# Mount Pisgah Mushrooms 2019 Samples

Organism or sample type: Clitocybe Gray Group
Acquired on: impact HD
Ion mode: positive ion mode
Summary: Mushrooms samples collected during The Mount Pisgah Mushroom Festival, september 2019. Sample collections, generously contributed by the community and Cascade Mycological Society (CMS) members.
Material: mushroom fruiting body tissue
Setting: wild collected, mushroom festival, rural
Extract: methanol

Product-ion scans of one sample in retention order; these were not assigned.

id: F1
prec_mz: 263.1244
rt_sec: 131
peak_mz: [120.0532,116.0429,84.9967,103.0248,72.0467,105.0043,121.0564,166.0628,261.1071,93.0405,70.0313]
h: [100,23,16,11,8,6,5,4,4,3,3]

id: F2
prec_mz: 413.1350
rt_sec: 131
peak_mz: [136.0360,162.0180,281.0854,137.0391,163.0203,282.0867,185.0766,120.0378]
h: [100,71,37,8,6,6,4,3]

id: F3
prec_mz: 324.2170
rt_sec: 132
peak_mz: [221.1472,247.1278,237.1416,95.0303,280.2240,265.1385,222.1508,127.0852,211.1253,248.1289,99.0510,70.0312,110.0416,229.1362]
h: [100,21,17,15,14,12,8,6,5,5,4,4,4,4]

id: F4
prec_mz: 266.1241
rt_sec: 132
peak_mz: [84.9966,120.0529,105.0042,121.0567,207.0440,144.0769,72.0463,266.1244,123.0172,136.0367,116.0423,110.0684,264.1468]
h: [100,38,28,16,11,8,7,7,6,5,5,3,3]

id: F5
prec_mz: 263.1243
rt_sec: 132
peak_mz: [120.0534,116.0426,84.9965,103.0244,121.0565,70.0314,105.0048,72.0463,207.0453,93.0393,261.1064]
h: [100,25,21,13,8,6,6,5,3,3,3]

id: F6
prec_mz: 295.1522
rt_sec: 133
peak_mz: [136.0500,119.0213,91.0232,162.0193,120.0535,137.0532]
h: [100,21,15,9,8,7]

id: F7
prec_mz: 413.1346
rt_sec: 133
peak_mz: [136.0361,162.0182,281.0853,137.0385,163.0203,282.0889,120.0379]
h: [100,75,33,7,5,5,4]

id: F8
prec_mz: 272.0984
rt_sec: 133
peak_mz: [132.0182,146.0354,120.0175,172.0546,218.0629,134.0345,200.0505,118.0387,122.0356,144.0559,130.0375,170.0378,234.0052,173.0574]
h: [100,37,34,27,24,14,11,10,9,9,9,8,7,7]

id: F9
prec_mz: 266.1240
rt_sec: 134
peak_mz: [84.9965,105.0042,120.0532,121.0564,144.0773,207.0466,266.1247,123.0163,136.0365,86.0006,117.0460]
h: [100,24,18,12,9,9,6,5,4,4,4]

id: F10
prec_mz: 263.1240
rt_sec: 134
peak_mz: [120.0534,84.9966,116.0426,103.0245,105.0048,121.0565,70.0308]
h: [100,32,28,13,12,7,5]

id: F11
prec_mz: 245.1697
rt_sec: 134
peak_mz: [86.0650,84.9963,169.0423,149.0704,144.0781,147.0567,119.0584,99.0151,187.0777,184.0683,107.0561,105.0406,132.0775,91.0221]
h: [100,91,16,14,13,13,13,12,10,10,10,9,9,9]

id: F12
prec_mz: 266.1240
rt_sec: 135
peak_mz: [84.9965,105.0045,120.0531,207.0458,144.0772,121.0564,266.1245,123.0180,85.9998]
h: [100,31,16,9,9,7,5,5,3]

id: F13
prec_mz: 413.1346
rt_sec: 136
peak_mz: [136.0361,162.0180,281.0848,137.0387,163.0198,120.0379,282.0879]
h: [100,71,30,8,6,5,3]

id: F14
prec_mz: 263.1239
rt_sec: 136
peak_mz: [120.0534,84.9966,116.0424,103.0247,105.0057,70.0311,121.0569]
h: [100,23,21,12,8,8,5]

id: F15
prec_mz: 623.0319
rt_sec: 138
peak_mz: [623.0312,540.0031,477.9837,558.0157,393.9631,475.9915,455.9826,415.9648,413.9701,541.0067,187.0872,331.9426,351.9491,289.9308]
h: [100,84,30,27,16,15,15,10,10,10,10,7,6,5]

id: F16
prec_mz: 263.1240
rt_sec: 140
peak_mz: [120.0536,116.0427,103.0249,121.0563,70.0308,216.1203,233.1235,167.0834]
h: [100,25,14,8,6,5,4,3]

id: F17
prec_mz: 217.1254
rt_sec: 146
peak_mz: [121.0373,135.0539,107.0208,91.0229,105.0414,79.0208,127.0057,109.0366,93.0393,107.0564,149.0712,117.0423,122.0411,95.0194]
h: [100,69,32,25,18,15,11,11,10,10,9,9,8,8]

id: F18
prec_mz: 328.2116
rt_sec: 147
peak_mz: [215.1207,229.1377,136.0505,70.0311,283.1145,104.0778,86.0644,169.1109,265.1405,237.1070,183.1285,132.0550,230.1368,185.0769]
h: [100,74,48,39,25,19,18,17,16,14,14,11,10,9]

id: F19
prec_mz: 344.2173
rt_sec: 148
peak_mz: [89.0282,133.0601,177.0906,185.0775,127.0057,141.0234,239.1042,86.0645,201.1048,110.0429,187.0877,186.0548,186.0854,168.0375]
h: [100,69,20,18,18,18,16,15,13,12,11,10,9,9]

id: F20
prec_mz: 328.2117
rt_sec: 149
peak_mz: [215.1209,229.1373,70.0310,136.0501,86.0644,169.1115,283.1143,183.1290,237.1065,216.1242,104.0773,265.1037,119.0210,120.0532]
h: [100,75,44,27,22,15,14,13,12,10,9,8,8,7]

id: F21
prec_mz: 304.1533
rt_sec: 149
peak_mz: [159.0686,132.0549,144.0562,188.0503,170.0381,130.0388,146.0358,160.0711,142.0403,287.1262,117.0300,171.0419]
h: [100,41,31,26,23,14,11,10,9,6,3,3]

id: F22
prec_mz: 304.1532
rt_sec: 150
peak_mz: [159.0686,132.0546,144.0559,170.0379,130.0391,188.0499,142.0405,160.0715,146.0357,86.0649,72.0468,287.1258,120.0533,133.0584]
h: [100,46,38,22,17,16,10,10,7,5,4,4,4,4]

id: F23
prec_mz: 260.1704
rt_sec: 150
peak_mz: [84.9965,120.0534,201.0923,260.1693,116.0424,103.0242,144.0776,188.0612,214.0421,112.0120,107.0568,107.0200,86.0652,97.0352]
h: [100,47,19,11,11,10,8,6,6,6,5,5,5,5]

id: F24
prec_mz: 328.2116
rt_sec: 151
peak_mz: [136.0500,229.1373,215.1213,70.0311,283.1135,120.0537,86.0645,237.1075,91.0233,119.0209,169.1128,265.1390,72.0470,185.1439]
h: [100,79,39,32,22,21,20,17,16,16,15,15,13,12]

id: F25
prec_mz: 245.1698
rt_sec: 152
peak_mz: [86.0648,84.9961,131.0588,107.0559,185.0856,145.0780,91.0232,121.0754,105.0398,87.0690,132.0756,119.0585,120.0537,161.0720]
h: [100,16,12,9,8,7,7,7,6,6,6,6,5,5]

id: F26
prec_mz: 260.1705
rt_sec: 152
peak_mz: [84.9966,201.0924,120.0535,260.1697,144.0770,86.0001,103.0246,116.0433]
h: [100,17,16,14,9,5,4,3]

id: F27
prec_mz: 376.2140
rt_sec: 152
peak_mz: [376.2140,243.0719,243.1336,317.1375,146.0721,124.0482,271.1290,229.1372,168.0672,142.0607,289.1415,159.0680,70.0309,192.0813]
h: [100,37,28,28,26,17,16,16,14,14,12,9,7,7]

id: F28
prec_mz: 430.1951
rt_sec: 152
peak_mz: [265.1221,185.0755,324.1991,86.0653,127.0060,428.2341,136.0364,386.2018,303.0880,171.0902,186.0851,110.0414,201.1042,162.0172]
h: [100,75,67,58,56,55,52,49,42,40,36,33,33,33]

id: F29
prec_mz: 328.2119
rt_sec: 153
peak_mz: [136.0498,215.1202,229.1364,70.0310,86.0646,283.1111,104.0784,119.0227,91.0233,265.1395,237.1072,120.0538,185.0771,137.0526]
h: [100,50,36,33,26,20,20,20,20,19,18,16,15,14]

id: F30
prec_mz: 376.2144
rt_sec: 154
peak_mz: [376.2144,243.0715,243.1330,317.1378,146.0719,271.1295,229.1380,289.1416,168.0665,124.0490,142.0616,192.0816,172.0647,120.0529]
h: [100,35,32,30,24,21,19,18,18,18,15,12,7,6]

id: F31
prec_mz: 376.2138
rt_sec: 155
peak_mz: [243.0712,376.2138,146.0723,243.1321,317.1378,172.0654,244.0746,229.1368,271.1292,168.0669,142.0617,124.0489,289.1404,216.0591]
h: [100,72,21,21,17,15,14,13,13,13,12,12,12,12]

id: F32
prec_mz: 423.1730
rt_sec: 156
peak_mz: [149.0496,321.1685,380.2455,136.0500,120.0540,229.1383,184.0693,185.0777,293.1055,303.1576,180.0447,326.1956,186.0845,116.0433]
h: [100,74,65,65,56,54,53,52,48,36,35,31,30,29]

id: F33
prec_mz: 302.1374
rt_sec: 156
peak_mz: [159.0685,132.0547,170.0376,130.0386,144.0562,160.0715,116.0423,142.0401,114.0272,285.1087,125.0420,110.0427]
h: [100,37,21,14,11,8,8,7,6,5,4,3]

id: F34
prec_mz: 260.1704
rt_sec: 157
peak_mz: [84.9966,201.0927,260.1707,144.0770,86.0003,111.0524]
h: [100,12,11,8,4,3]

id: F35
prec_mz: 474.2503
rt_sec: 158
peak_mz: [86.0649,189.1025,185.0760,343.1507,173.0350,143.0929,215.1205,132.0760,129.0758,286.1241,243.1199,217.0994,197.1078,127.0052]
h: [100,64,41,41,40,37,35,34,30,30,26,24,23,23]

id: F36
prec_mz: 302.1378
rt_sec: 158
peak_mz: [159.0685,132.0549,170.0380,130.0388,142.0397,114.0274,160.0704,116.0427,144.0566,144.0771,285.1094,115.0266,171.0534,70.0310]
h: [100,40,19,15,10,10,9,9,9,8,4,4,4,4]

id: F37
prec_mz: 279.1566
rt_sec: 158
peak_mz: [120.0537,86.0648,166.0635,84.0121,105.0418,111.0512,185.0777,133.0745,121.0567,119.0586,249.1423,103.0254,69.0368,87.0677]
h: [100,78,15,9,8,7,7,6,6,5,5,5,5,5]

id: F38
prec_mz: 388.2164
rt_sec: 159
peak_mz: [388.2148,241.1386,173.1072,128.0806,242.1418,86.0648,343.1537,84.0488,185.0770,129.0766,283.1329,89.0285,116.0800,127.0060]
h: [100,32,10,8,5,4,3,3,3,2,2,2,2,2]

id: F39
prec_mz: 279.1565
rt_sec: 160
peak_mz: [86.0647,120.0533,166.0644,121.0574,84.0125,69.0355,87.0669,131.0218,111.0519,110.0423,91.0229,249.1418,103.0242,117.0422]
h: [100,82,14,7,6,6,5,5,4,4,4,3,3,3]

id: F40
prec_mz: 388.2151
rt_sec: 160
peak_mz: [173.1070,388.2147,283.1337,127.0060,86.0650,342.2110,265.1224,241.1392,145.0181,189.1010,201.1047,128.0804,229.1376,185.0781]
h: [100,76,71,51,47,41,35,25,24,13,13,11,10,10]

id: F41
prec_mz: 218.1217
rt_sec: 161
peak_mz: [150.0534,121.0377,135.0547,91.0231,107.0200,105.0408,128.0352,162.0545,133.0249,140.9848,115.0252,117.0420,151.0559,107.0565]
h: [100,33,17,13,13,7,6,6,6,6,5,5,5,5]

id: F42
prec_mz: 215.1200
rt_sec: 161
peak_mz: [154.0992,121.0376,150.0536,91.0235,135.0542,137.0709,105.0413,109.0720,136.0862,95.0550,107.0191,107.0580,128.0360,95.0195]
h: [100,45,44,35,26,24,20,20,20,18,16,15,14,13]

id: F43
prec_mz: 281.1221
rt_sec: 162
peak_mz: [120.0533,281.1223,103.0249,200.0508,155.9881,108.0154,172.0551,92.0190,121.0568,157.0412,218.0640,202.1035,105.0415,182.0386]
h: [100,33,16,16,15,14,13,12,9,8,6,6,6,6]

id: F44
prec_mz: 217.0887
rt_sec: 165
peak_mz: [155.0467,111.0155,173.0587,83.0168,101.0296,113.0314,127.0490,99.0138,217.0886,156.0501,91.0228,129.0435,119.0572,105.0406]
h: [100,53,50,37,20,19,15,10,8,6,5,5,5,4]

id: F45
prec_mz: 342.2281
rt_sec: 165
peak_mz: [229.1374,70.0312,86.0651,183.1277,95.0295,230.1407,151.0987,239.1048,127.0062,185.0772,154.1105,187.1237,269.1826,211.1235]
h: [100,22,18,11,11,10,8,8,8,5,4,4,4,4]

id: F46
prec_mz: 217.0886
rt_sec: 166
peak_mz: [155.0468,111.0154,83.0168,173.0591,127.0490,101.0297,113.0314,99.0136,217.0882,156.0497,91.0230,137.0711,119.0576,174.0613]
h: [100,71,47,38,25,21,20,12,8,7,5,4,4,4]

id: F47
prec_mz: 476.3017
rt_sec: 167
peak_mz: [133.0600,89.0283,177.0907,459.2735,185.0774,221.1198,120.0536,134.0636,432.2249,186.0856,86.0648,184.0692,460.2784,87.0130]
h: [100,75,37,13,11,8,7,7,6,5,5,5,4,4]

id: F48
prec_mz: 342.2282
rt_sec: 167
peak_mz: [229.1369,70.0309,183.1281,86.0641,230.1422,95.0295,185.0786,154.1087,116.0432,211.1262,186.0833,110.0430]
h: [100,19,13,11,8,8,6,5,4,4,4,4]

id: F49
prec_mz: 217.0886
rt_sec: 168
peak_mz: [155.0465,111.0155,83.0170,173.0587,127.0489,101.0302,113.0308,99.0137,217.0891,137.0343,156.0510,129.0291,112.0190,88.9912]
h: [100,60,42,38,17,16,16,9,7,6,5,4,3,3]

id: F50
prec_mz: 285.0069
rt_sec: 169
peak_mz: [108.0156,155.9876,92.0186,129.9903,109.0191,110.0322,156.9909,93.0219,65.0043,131.9872]
h: [100,91,78,11,5,5,5,4,4,3]

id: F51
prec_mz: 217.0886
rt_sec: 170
peak_mz: [155.0465,111.0154,83.0172,173.0583,113.0317,101.0302,127.0484,99.0138,156.0503,130.0387,217.0899,129.0306,137.0329,112.0193]
h: [100,75,47,39,22,17,17,11,7,6,5,5,5,4]

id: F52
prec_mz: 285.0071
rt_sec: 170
peak_mz: [108.0155,155.9877,92.0187,129.9908,110.0329,157.0776,109.0196,119.0570,93.0207,65.0052,143.0607,145.0758,156.9903,105.0405]
h: [100,82,76,10,6,5,5,5,5,5,5,5,5,4]

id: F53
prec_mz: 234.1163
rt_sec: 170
peak_mz: [155.0467,173.0589,111.0157,217.0885,137.0342,83.0172,101.0300,127.0486,113.0310,174.0646,159.0932,156.0514,105.0400,129.0285]
h: [100,71,55,24,22,20,18,10,7,5,4,4,4,4]

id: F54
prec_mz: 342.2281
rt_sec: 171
peak_mz: [229.1372,86.0647,70.0310,230.1396,183.1285,185.1437,185.0780,212.1134,211.1249]
h: [100,20,20,11,10,6,5,4,4]

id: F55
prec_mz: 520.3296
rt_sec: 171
peak_mz: [133.0597,89.0284,177.0906,503.3025,221.1198,134.0632,185.0766,309.1552,87.0129,120.0537,186.0847,86.0647,504.3064,175.0753]
h: [100,71,40,12,10,8,7,6,6,6,6,5,5,5]

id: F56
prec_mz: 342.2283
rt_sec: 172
peak_mz: [229.1371,86.0646,185.1441,70.0310,212.1115,72.0468,240.0968,185.0772,183.1280,230.1409,231.1518,213.1171,95.0294,132.0761]
h: [100,88,54,34,29,16,16,14,14,12,11,11,11,9]

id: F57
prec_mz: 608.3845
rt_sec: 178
peak_mz: [133.0603,89.0284,177.0907,591.3580,185.0767,186.0853,323.1364,311.1342,245.0977,221.1200,592.3598,562.2640,134.0637,184.0694]
h: [100,64,46,23,12,10,10,10,9,9,8,8,8,7]

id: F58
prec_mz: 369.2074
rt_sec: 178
peak_mz: [185.0772,325.2154,295.6770,186.0833,127.0058,325.7175,180.1287,154.1099,367.1650,95.0303,296.1782,145.0190,367.2016,121.0487]
h: [100,64,39,28,25,21,19,18,14,14,11,11,9,8]

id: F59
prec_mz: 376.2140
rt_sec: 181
peak_mz: [120.0537,263.1237,229.1376,70.0314,183.1292,201.0731,159.0691,185.0751,86.0650,168.0357,170.0389,95.0299,217.1166,132.0546]
h: [100,77,73,28,25,19,18,17,16,14,14,13,12,12]

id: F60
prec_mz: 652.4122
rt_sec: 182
peak_mz: [133.0596,198.1040,381.1788,295.1755,89.0293,186.0847,379.1670,185.0751,380.2463,184.0681,177.0879,367.1646,377.1508,335.1290]
h: [100,67,55,51,44,43,42,31,30,27,24,23,22,22]

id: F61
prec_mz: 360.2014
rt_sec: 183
peak_mz: [316.2100,185.0772,86.0648,95.0303,127.0066,199.1614,316.7123,287.1731,154.1104,186.0850,257.1335,234.1288,145.0205,125.9983]
h: [100,49,33,33,30,29,29,24,23,21,16,15,14,11]

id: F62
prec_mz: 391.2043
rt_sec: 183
peak_mz: [184.0529,185.0775,127.0057,328.1790,186.0835,104.0779,327.2148,86.0651,187.0672,159.0678,326.2111,230.1119,158.0945,371.2059]
h: [100,85,33,32,28,24,16,12,12,11,11,10,9,8]

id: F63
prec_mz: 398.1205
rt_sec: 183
peak_mz: [225.0303,184.0527,354.1293,201.0729,211.0147,295.0507,226.0332,199.0139,168.0367,169.0449,143.0025,298.1667,253.0279,224.0220]
h: [100,77,49,33,33,32,30,28,27,26,26,24,23,22]

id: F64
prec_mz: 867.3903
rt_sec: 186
peak_mz: [434.1893,287.1293,305.1406,359.1540,435.1924,179.0271,159.0607,202.1068,288.1282,306.1437,436.1902,161.9995,360.1571,127.0851]
h: [100,54,46,24,23,22,18,15,9,8,7,5,4,4]

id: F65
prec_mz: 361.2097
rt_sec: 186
peak_mz: [185.0772,317.2177,320.2580,261.1815,186.0818,317.7188,125.9977,333.2072,95.0302,180.1278,264.2285,288.1801,127.0053,159.0607]
h: [100,40,19,17,15,14,13,8,8,7,7,6,6,6]

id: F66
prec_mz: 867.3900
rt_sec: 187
peak_mz: [434.1890,287.1287,305.1411,359.1548,179.0269,159.0608,435.1906,202.1070,288.1261,306.1440,436.1907,127.0854,161.9992,456.1700]
h: [100,78,58,35,34,29,23,18,15,10,8,8,7,6]

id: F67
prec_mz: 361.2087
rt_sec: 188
peak_mz: [273.1093,185.0774,301.1058,255.0971,283.0937,232.1521,361.2044,317.2188,274.1123,333.1333,186.0828,287.6812,261.1805,227.0998]
h: [100,65,58,33,30,29,23,20,15,15,14,12,12,11]

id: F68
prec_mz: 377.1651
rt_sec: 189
peak_mz: [159.0605,121.9997,127.0852,84.0122,160.0635,188.0166,185.0768,109.0724,142.0070,130.0235,161.0568,104.9714]
h: [100,19,14,9,8,8,7,6,6,6,4,3]

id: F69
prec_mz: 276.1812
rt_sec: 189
peak_mz: [276.1818,232.1525,190.0659,180.0806,136.0503,233.1562,258.1703,146.0351,244.1532,274.1656]
h: [100,12,3,3,2,2,1,1,1,1]

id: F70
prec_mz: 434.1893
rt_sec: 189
peak_mz: [159.0605,161.9985,287.1287,179.0267,202.1071,127.0852,373.2034,160.0631,75.9885,233.0417,359.1547,185.0773,120.0539,130.0237]
h: [100,26,24,24,16,15,12,10,9,9,9,8,8,6]

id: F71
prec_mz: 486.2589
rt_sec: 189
peak_mz: [484.2972,442.2684,127.0062,185.0765,156.0530,438.2899,110.0426,184.0702,384.2055,186.0842,365.1800,424.2550,443.2704,403.1586]
h: [100,39,34,30,30,26,25,19,15,11,11,10,10,8]

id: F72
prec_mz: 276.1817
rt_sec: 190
peak_mz: [276.1817,232.1526,190.0659,180.0807,136.0504,233.1564,258.1707,244.1531,146.0359,274.1663,204.0833,261.1561,144.0560]
h: [100,15,4,4,3,2,2,1,1,1,1,1,1]

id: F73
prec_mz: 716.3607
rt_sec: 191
peak_mz: [672.3698,673.3723,674.3754,716.3603,186.0847,202.0811,654.3580,185.0770,656.3716,675.3797,595.2820,184.0691,670.3535,590.3726]
h: [100,43,18,14,9,9,8,7,5,5,5,4,4,4]

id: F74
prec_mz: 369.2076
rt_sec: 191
peak_mz: [316.2101,201.0736,185.0766,325.2145,183.0622,168.0369,316.7116,367.2023,367.1616,313.2027,308.6982,320.2562,186.0829,175.0889]
h: [100,79,73,54,46,43,40,35,31,26,25,25,23,21]

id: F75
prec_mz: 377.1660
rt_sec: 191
peak_mz: [359.2234,342.1970,185.0772,171.1270,314.1997,288.1468,125.9977,298.2043,360.2259,221.0946,343.1990,232.1524,127.0061,186.0842]
h: [100,81,68,35,22,21,20,20,19,17,17,17,16,15]

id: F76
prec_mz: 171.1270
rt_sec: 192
peak_mz: [72.0104,83.0535,171.1270,89.0396,129.0436]
h: [100,22,21,15,3]

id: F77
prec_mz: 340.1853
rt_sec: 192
peak_mz: [185.0776,171.1270,295.1852,276.1935,322.2009,186.0826,110.0430,120.0537,125.9979,318.1892,156.0537,127.0047,295.6875,340.1868]
h: [100,50,22,20,20,18,16,15,12,9,8,8,8,6]

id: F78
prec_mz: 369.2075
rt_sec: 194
peak_mz: [316.2102,201.0735,168.0372,325.2159,183.0616,185.0772,316.7126,320.2579,367.2002,180.1281,261.1797,265.0849,325.7189,308.6984]
h: [100,89,63,47,46,41,30,30,27,25,25,24,24,23]

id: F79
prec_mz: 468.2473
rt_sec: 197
peak_mz: [184.0695,424.2562,127.0058,365.1802,185.0754,425.2594,363.2542,422.3313,366.1821,239.1472,186.0803,466.2870,237.1263,426.2559]
h: [100,51,35,29,26,15,9,8,7,5,5,5,4,4]

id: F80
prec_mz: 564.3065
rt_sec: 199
peak_mz: [477.2346,461.2395,478.2380,564.3054,335.2084,462.2428,479.2357,164.9868,505.2307,336.2134,148.9901,317.1981,207.0615,520.3148]
h: [100,36,28,20,16,11,7,6,5,4,4,4,3,3]

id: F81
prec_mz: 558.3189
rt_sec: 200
peak_mz: [514.3278,496.3168,201.0735,143.0024,515.3309,497.3194,169.0447,202.0799,183.0613,516.3295,498.3178,184.0685,168.0365,118.0585]
h: [100,84,48,35,33,27,17,17,14,9,7,6,6,5]

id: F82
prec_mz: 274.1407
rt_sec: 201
peak_mz: [127.0058,186.0849,274.1406,230.0782,230.1479,128.0086,99.9914,81.0380,185.0782,124.9897,109.0723,107.0573,91.0233,143.0030]
h: [100,36,13,12,8,8,7,6,6,6,6,5,5,5]

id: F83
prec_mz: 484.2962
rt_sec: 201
peak_mz: [484.2978,156.0531,422.2419,440.2523,381.2107,482.3089,110.0419,143.0026,482.2917,466.2878,221.1355,381.1764,440.2841,185.0759]
h: [100,43,41,41,33,33,31,31,30,27,20,19,19,19]

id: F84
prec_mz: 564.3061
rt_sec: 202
peak_mz: [477.2346,461.2401,478.2375,564.3060,335.2094,462.2428,475.2196,479.2366,164.9870,505.2321,336.2130,148.9902,317.1979,198.1039]
h: [100,38,29,19,18,11,9,7,6,6,6,5,4,4]

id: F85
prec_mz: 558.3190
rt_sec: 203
peak_mz: [514.3278,496.3165,201.0738,143.0027,515.3306,497.3198,169.0448,202.0800,183.0615,516.3295,184.0687,168.0369,498.3174,437.2407]
h: [100,85,54,39,34,29,19,18,16,9,8,7,6,5]

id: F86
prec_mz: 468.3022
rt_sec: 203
peak_mz: [468.3021,156.0531,110.0428,422.2951,363.2551,423.2964,95.0298,424.3061,365.1810,424.2559,466.2868,127.0058,157.0559,112.0584]
h: [100,34,33,26,9,8,5,4,4,3,3,3,3,2]

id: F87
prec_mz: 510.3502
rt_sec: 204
peak_mz: [407.2832,466.3587,113.0426,467.3620,408.2869,95.0298,468.3647,405.2667,464.3427,409.2893]
h: [100,99,34,31,29,16,5,4,4,4]

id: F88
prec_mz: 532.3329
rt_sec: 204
peak_mz: [445.2612,446.2649,154.1098,532.3326,429.2662,198.1035,335.2088,443.2450,430.2691,447.2686,291.1446]
h: [100,27,23,23,19,16,8,7,6,4,3]

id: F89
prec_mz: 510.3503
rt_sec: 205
peak_mz: [407.2833,466.3589,113.0428,467.3622,408.2870,95.0298,405.2676,464.3433,468.3651,409.2894,389.2715]
h: [100,95,35,31,26,22,9,8,5,4,3]

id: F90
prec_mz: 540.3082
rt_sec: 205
peak_mz: [437.2410,496.3163,498.3308,185.0772,438.2450,127.0059,186.0846,497.3200,499.3344,419.2295,215.1247,439.2442,481.2332,145.0182]
h: [100,71,63,47,28,28,26,25,13,13,10,8,8,8]

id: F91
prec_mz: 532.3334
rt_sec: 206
peak_mz: [445.2618,446.2648,532.3327,154.1100,429.2661,443.2458,335.2093,430.2682,444.2495,530.3163,447.2691]
h: [100,27,26,17,16,14,13,4,4,3,3]
